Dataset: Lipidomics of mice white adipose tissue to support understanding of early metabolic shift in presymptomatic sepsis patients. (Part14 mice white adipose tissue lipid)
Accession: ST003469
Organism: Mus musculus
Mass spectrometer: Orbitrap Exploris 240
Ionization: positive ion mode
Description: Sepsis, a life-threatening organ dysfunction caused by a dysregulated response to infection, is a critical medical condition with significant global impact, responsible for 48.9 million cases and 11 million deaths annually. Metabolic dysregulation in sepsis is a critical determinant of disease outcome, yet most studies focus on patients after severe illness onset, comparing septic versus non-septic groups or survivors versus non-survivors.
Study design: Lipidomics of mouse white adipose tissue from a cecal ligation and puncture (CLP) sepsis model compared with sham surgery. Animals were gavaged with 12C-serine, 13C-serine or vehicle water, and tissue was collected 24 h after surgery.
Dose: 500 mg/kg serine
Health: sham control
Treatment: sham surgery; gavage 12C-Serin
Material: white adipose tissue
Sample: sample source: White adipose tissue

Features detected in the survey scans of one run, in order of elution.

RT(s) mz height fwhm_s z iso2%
890 1235.325 8.8e5 5 1 68
890 893.720 7.3e5 7 - -
890 1234.321 6.3e5 5 - -
891 1368.183 5.4e6 3 1 -
891 1211.291 3.6e6 5 1 19
891 888.766 1.4e6 5 1 -
891 993.263 6.6e5 5 - -
891 1176.211 5.2e5 6 1 -
892 1305.430 6.2e6 3 1 62
892 1290.420 6.1e6 4 1 107
892 1304.431 4.7e6 3 - -
892 1327.320 4.6e6 5 1 -
892 1263.587 3.5e6 3 1 85
892 1424.246 3.3e6 3 1 -
892 1464.229 3.1e6 12 - -
892 1263.199 2.8e6 3 1 76
892 1251.233 2.8e6 3 1 42
892 1159.182 2.6e6 3 1 86
892 1263.547 2.3e6 3 1 -
892 1250.234 2.2e6 4 - -
892 203.086 2.1e6 3 - -
892 1263.236 1.8e6 3 1 72
892 359.029 1.6e6 5 1 -
892 1186.307 1.5e6 3 1 62
892 1249.235 1.5e6 5 - -
892 299.062 1.4e6 6 - -
892 355.070 1.3e6 6 1 -
892 1285.322 1.3e6 5 1 58
892 1303.423 1.2e6 3 - -
892 1185.306 1.2e6 3 - -
892 1428.352 1.2e6 5 1 -
892 1247.369 1.2e6 3 - -
892 1309.305 1.2e6 5 - -
892 1289.407 1.0e6 4 - -
892 1249.361 9.7e5 3 - -
892 906.259 9.2e5 5 - -
892 1311.304 8.6e5 5 1 -
892 1294.284 7.7e5 7 - -
892 316.103 6.7e5 3 - -
892 1461.347 6.1e5 3 - -
892 315.854 6.1e5 3 - -
892 1315.406 5.9e5 3 - -
892 1274.223 5.5e5 6 - -
892 1467.226 5.5e5 7 - -
892 315.603 5.2e5 3 - -
892 496.421 5.2e5 10 - -
892 992.262 5.1e5 6 2 -
892 914.781 8.9e5 11 1 -
892 268.978 8.1e5 5 - -
892 908.257 6.3e5 5 - -
892 429.088 5.6e5 4 - -
892 1298.279 5.1e5 5 - -
893 917.254 2.0e6 4 2 -
893 285.009 7.4e5 5 - -
893 1411.305 6.3e5 3 - -
894 1205.350 1.2e6 3 - -
894 1204.346 8.2e5 3 - -
894 1353.250 7.4e5 7 1 77
894 916.751 6.9e5 4 - -
894 1279.333 7.0e6 4 1 86
894 1278.332 5.4e6 4 - -
894 1335.396 2.6e6 4 - -
894 1334.396 1.8e6 4 - -
894 1481.382 5.4e5 3 1 -
895 1036.341 1.4e6 3 1 83
895 1405.473 6.8e5 3 1 91
895 1455.439 6.3e5 7 1 80
895 1041.337 5.8e5 10 1 50
895 1132.295 5.6e5 5 1 -
896 650.645 1.3e6 4 1 -
896 916.800 8.8e5 4 1 -
896 1158.362 8.3e5 3 1 -
896 672.627 7.7e5 4 1 -
897 919.298 9.6e5 3 1 -
897 918.298 9.0e5 3 - -
897 1364.279 6.0e6 5 1 -
897 1336.251 7.3e5 3 1 56
897 800.716 6.9e5 9 1 -
898 758.670 2.5e6 7 1 13
898 744.654 2.0e6 7 1 15
898 732.617 1.4e6 5 1 17
898 738.549 1.2e6 25 1 26
898 998.291 1.1e6 33 - -
898 996.309 7.4e5 4 1 -
898 786.700 5.1e5 6 1 -
899 1146.326 5.1e6 5 1 96
899 1339.301 1.6e6 5 1 -
899 1202.391 7.5e5 5 1 93
899 1396.362 7.4e5 5 - -
899 906.299 5.3e5 3 - -
899 907.300 5.1e5 3 1 -
899 1338.303 1.0e6 5 - -
899 684.614 9.8e5 5 1 -
900 1398.266 6.1e6 16 1 -
900 1456.328 2.9e6 16 - -
900 1460.326 5.4e5 14 - -
901 1446.401 3.9e6 4 - -
901 710.630 2.7e6 4 1 14
901 1275.430 1.4e6 3 1 82
901 890.781 1.4e6 4 1 25
901 715.585 1.2e6 4 1 -
901 1382.399 1.1e6 3 1 -
901 1274.428 1.1e6 3 - -
901 895.736 9.3e5 5 1 -
901 1247.395 7.2e5 3 1 76
901 766.692 6.6e5 5 1 -
901 731.560 5.3e5 3 - -
902 736.645 2.0e6 5 1 23
902 741.600 8.1e5 4 1 -
902 792.708 5.2e5 4 - -
903 953.764 2.3e6 4 2 -
903 1138.443 1.8e6 3 1 102
903 953.263 1.2e6 4 - -
903 762.661 9.2e5 6 1 -
903 1307.314 5.5e5 10 1 -
904 1457.328 2.5e6 16 1 -
904 1040.283 2.2e6 4 1 102
904 1454.329 1.9e6 15 1 -
904 1298.348 1.8e6 12 1 48
904 620.707 1.4e6 3 1 -
905 1353.414 6.6e5 5 1 -
905 1364.435 2.2e6 5 1 -
905 1337.625 1.5e6 4 1 75
905 1337.244 1.4e6 5 1 68
905 1336.200 1.2e6 3 1 -
905 1336.625 1.1e6 3 - -
905 359.028 1.0e6 4 - -
905 355.070 9.3e5 4 - -
905 1377.446 6.4e5 5 - -
905 1322.387 6.1e5 3 1 -
905 203.081 5.2e5 5 - -
905 268.978 5.1e5 5 - -
906 1379.448 2.9e6 4 1 64
906 1378.447 2.0e6 5 - -
906 805.237 1.6e6 3 2 -
906 804.739 9.8e5 3 - -
906 1337.581 8.9e5 4 1 -
906 1259.324 6.3e5 3 1 -
906 1363.430 5.5e5 3 - -
906 1301.340 5.3e5 10 1 -
906 804.236 5.2e5 4 - -
907 920.311 9.3e5 4 1 69
907 1394.373 8.5e5 8 1 -
907 1340.304 3.3e6 15 1 55
907 788.677 1.2e6 5 1 18
907 1459.328 1.0e6 16 - -
908 1353.347 5.1e6 3 1 82
908 1352.345 3.7e6 3 - -
908 1409.416 1.6e6 3 - -
908 1408.414 1.1e6 3 - -
908 1278.363 7.5e5 3 1 -
908 1304.316 5.0e5 10 1 -
909 1357.318 1.9e6 6 - -
909 864.764 8.0e5 7 1 -
909 895.736 6.6e5 7 - -
910 1248.250 4.6e6 6 1 -
910 1233.383 6.5e5 3 1 76
911 1112.359 1.8e6 3 1 48
911 1111.361 1.6e6 3 - -
911 1110.360 1.4e6 4 - -
911 814.692 8.6e5 5 1 22
911 1447.371 5.3e5 7 1 90
912 1488.319 9.0e5 22 1 -
913 744.654 1.0e6 10 - -
913 1038.357 5.3e6 3 1 90
913 990.274 1.6e6 4 2 -
913 1456.426 5.6e5 3 1 -
914 1348.448 1.1e6 3 1 -
914 918.811 6.3e5 7 1 -
914 590.624 5.9e5 4 1 -
914 1467.007 1.1e6 4 1 47
917 841.246 2.8e6 4 2 -
917 1356.309 1.1e6 9 - -
917 840.707 6.7e5 8 - -
918 1438.457 2.3e6 3 1 -
918 1452.466 2.1e6 3 1 -
918 1410.202 8.7e5 3 1 -
918 1188.282 8.4e5 6 - -
918 1433.358 8.2e5 5 1 51
918 1414.658 6.1e5 3 - -
918 1437.447 5.3e5 3 - -
918 359.029 5.1e5 5 - -
918 1333.344 5.1e5 3 1 -
918 1189.283 1.0e6 6 1 68
918 1410.661 8.1e5 4 1 -
918 1411.615 8.0e5 3 - -
918 1451.457 6.7e5 4 - -
918 1278.331 5.0e5 5 1 -
919 866.724 2.2e6 5 1 18
919 1212.464 1.7e6 4 1 106
919 871.679 1.0e6 3 1 -
920 1115.298 1.5e6 3 1 63
920 1114.297 1.3e6 3 - -
920 892.795 6.3e5 6 1 -
920 887.653 5.7e5 5 1 -
920 897.752 5.6e5 5 1 -
920 712.645 5.3e5 9 1 -
921 1427.370 2.7e6 4 1 102
921 1426.368 1.9e6 4 - -
921 1483.433 7.1e5 3 - -
922 892.740 4.5e6 4 1 20
922 897.696 2.1e6 5 1 19
922 913.669 1.6e6 4 1 30
922 948.802 9.2e5 4 1 24
922 934.786 7.3e5 5 1 -
922 920.769 6.5e5 3 1 -
922 1027.783 3.3e6 4 2 -
922 1027.282 1.5e6 5 - -
923 1298.360 9.1e5 8 - -
923 1443.401 8.9e5 3 - -
923 738.661 6.0e5 5 1 23
923 994.328 5.8e5 4 1 82
925 764.676 2.2e6 5 1 14
925 769.632 9.8e5 5 1 -
925 785.606 5.1e5 4 1 -
926 811.622 5.9e5 6 1 19
927 1366.404 5.1e6 4 1 -
927 790.692 3.0e6 5 1 19
927 1186.378 2.0e6 4 1 50
927 1184.378 1.6e6 4 1 -
927 795.647 1.2e6 7 1 16
927 1423.467 9.4e5 4 1 95
927 1422.465 6.1e5 3 - -
929 1112.375 2.9e6 3 1 105
929 837.638 1.6e6 5 1 23
929 1485.698 5.5e5 3 2 -
929 1485.253 5.1e5 3 1 83
930 816.708 5.6e6 5 1 20
930 821.663 2.5e6 6 1 16
930 648.738 1.3e6 4 1 13
930 1488.349 1.3e6 3 - -
930 858.755 9.8e5 5 1 -
931 1064.292 1.6e6 3 2 -
931 872.770 1.1e6 6 1 20
931 990.774 5.7e5 5 2 -
933 1286.483 1.3e6 4 1 -
933 939.684 7.9e5 4 1 -
933 847.679 4.3e6 6 1 20
933 863.653 2.9e6 5 1 25
933 884.771 1.6e6 5 1 -
933 923.711 9.7e5 5 1 -
934 898.785 2.6e6 5 1 19
934 1188.311 7.3e5 3 1 -
936 889.669 5.9e6 5 1 26
936 924.800 4.0e6 7 1 20
936 910.787 3.6e6 5 1 -
937 1440.422 2.7e6 3 1 -
937 804.708 5.5e5 5 1 -
939 922.786 8.1e6 3 1 -
939 1101.301 1.3e6 3 2 -
940 1203.334 6.9e6 4 1 72
940 1202.334 5.5e6 4 - -
940 944.770 2.2e6 4 1 28
940 1259.398 1.5e6 4 1 78
940 1258.397 1.2e6 4 - -
941 830.723 1.4e6 6 1 22
941 949.726 9.2e5 4 1 17
941 965.700 6.0e5 4 1 -
941 835.678 5.7e5 6 1 -
941 1186.394 1.6e6 4 1 -
944 740.677 6.5e5 6 1 -
945 766.692 1.9e6 5 1 19
945 1361.503 1.8e6 3 1 97
945 1360.502 1.3e6 3 - -
945 771.647 8.3e5 4 1 -
946 856.739 2.1e6 8 1 -
946 861.695 8.3e5 8 1 15
946 822.750 5.5e5 6 1 -
946 882.755 2.0e6 5 1 -
946 813.637 1.6e6 4 1 20
946 887.709 7.1e5 4 1 -
947 797.663 3.5e6 5 1 16
947 834.754 1.6e6 4 1 18
947 1138.312 9.3e5 4 2 -
948 839.653 4.3e6 4 1 23
948 848.769 3.1e6 5 1 18
948 860.770 5.0e6 4 1 21
948 925.726 2.2e6 5 1 26
948 976.833 1.6e6 5 1 29
948 948.800 1.5e6 5 1 -
948 941.700 1.5e6 5 1 -
948 962.818 1.4e6 5 1 31
948 947.790 1.3e6 4 - -
949 865.668 7.7e6 5 1 26
949 847.751 4.1e6 7 - -
950 826.261 7.1e5 4 2 -
950 1251.828 6.9e5 5 2 -
951 934.672 6.2e5 5 1 -
951 944.701 5.1e5 3 - -
952 929.828 2.2e6 8 - -
952 1276.352 4.3e6 4 1 -
952 1332.418 1.3e6 3 1 -
952 299.062 7.0e5 7 - -
952 972.802 6.1e5 3 - -
952 933.667 5.7e5 3 - -
952 885.769 5.3e5 7 - -
954 1261.411 1.3e6 3 1 73
954 1175.322 1.1e6 4 2 -
954 966.849 2.0e6 5 1 29
954 937.797 1.2e6 5 - -
954 868.740 1.1e6 5 1 -
954 1260.412 9.6e5 3 - -
954 986.701 6.7e5 5 - -
955 980.867 2.5e6 5 1 28
955 897.680 2.4e6 4 - -
955 203.086 2.2e6 4 - -
955 910.786 1.8e6 4 1 -
955 969.715 1.4e6 5 1 -
955 1296.368 1.3e6 4 - -
955 224.196 1.0e6 4 - -
955 1369.388 9.1e5 5 - -
955 1294.366 9.1e5 7 - -
955 599.503 7.4e5 3 - -
955 780.709 6.4e5 7 - -
955 959.684 6.4e5 5 - -
955 482.405 5.8e5 27 - -
955 224.446 5.7e5 4 - -
955 227.450 5.7e5 5 - -
955 902.670 5.3e5 4 - -
956 963.696 6.9e5 6 - -
956 960.688 6.9e5 7 - -
956 1102.802 5.2e5 3 2 -
956 217.692 5.1e5 6 - -
956 630.193 5.0e5 12 - -
956 756.690 6.7e6 8 1 14
956 1378.457 5.5e6 4 1 -
956 1434.522 2.1e6 3 1 -
956 683.601 1.7e6 8 1 -
956 1289.339 5.9e5 5 - -
957 946.786 6.5e6 4 1 38
957 976.833 1.7e6 5 1 -
957 974.816 5.7e5 3 - -
958 806.723 2.2e6 5 1 -
958 925.727 1.6e6 3 1 -
958 728.659 1.3e6 10 1 -
958 962.817 1.1e6 3 1 -
958 951.744 1.0e6 4 1 -
958 941.700 8.6e5 3 1 -
958 1002.850 7.2e5 4 - -
958 988.832 7.1e5 3 - -
958 832.739 6.5e6 5 1 20
958 978.848 2.3e6 4 1 -
958 742.675 1.7e6 10 1 -
958 889.805 1.3e6 4 - -
958 967.717 5.6e5 3 1 -
959 837.694 1.6e6 5 1 21
959 853.668 7.2e5 4 1 22
960 862.771 2.0e6 3 2 -
960 862.269 1.1e6 4 - -
960 705.583 3.3e6 7 1 14
960 901.805 1.4e6 5 - -
960 721.552 6.4e5 8 1 -
961 863.710 4.9e6 5 1 17
961 879.684 2.6e6 5 1 25
962 889.726 3.9e6 4 1 20
962 905.699 2.2e6 4 1 24
962 1212.330 5.5e5 3 2 -
963 941.836 1.8e6 5 - -
964 1350.371 2.9e6 4 1 -
964 1408.435 1.4e6 4 1 49
964 953.759 9.0e5 5 1 -
964 1406.435 8.6e5 4 1 -
964 969.730 6.0e5 5 1 -
965 927.741 4.0e6 4 1 21
965 799.678 3.0e6 3 1 14
965 943.715 2.4e6 4 1 -
965 815.652 1.0e6 3 1 19
965 1004.865 8.1e5 4 1 43
965 990.848 5.6e5 4 1 57
965 850.784 4.9e6 3 1 14
965 978.848 3.6e6 5 1 28
965 964.833 2.5e6 4 1 -
965 950.814 2.5e6 5 1 -
965 836.770 2.1e6 3 1 20
965 1334.430 6.9e5 3 1 -
966 841.668 3.8e6 5 1 22
966 910.786 1.8e6 5 1 -
966 768.708 1.2e6 5 1 -
967 1452.477 3.0e6 4 1 -
967 867.684 8.3e6 4 1 21
967 861.768 8.4e5 11 - -
968 900.279 3.1e6 3 1 37
968 1252.837 1.0e6 2 - -
968 1249.842 7.6e5 3 2 -
968 975.820 6.5e5 3 - -
968 936.686 6.4e5 3 - -
969 1063.302 6.5e6 3 - -
969 945.717 1.1e6 6 - -
969 211.692 7.9e5 3 - -
970 575.503 1.7e6 5 - -
970 218.189 1.0e6 5 - -
970 218.446 9.8e5 5 - -
971 873.684 3.8e6 5 - -
971 218.196 1.9e6 5 - -
971 873.630 1.9e6 3 - -
971 224.950 1.3e6 4 - -
971 778.232 9.3e5 8 - -
971 982.881 4.0e6 5 1 -
971 913.796 3.3e6 4 - -
971 203.086 3.1e6 7 - -
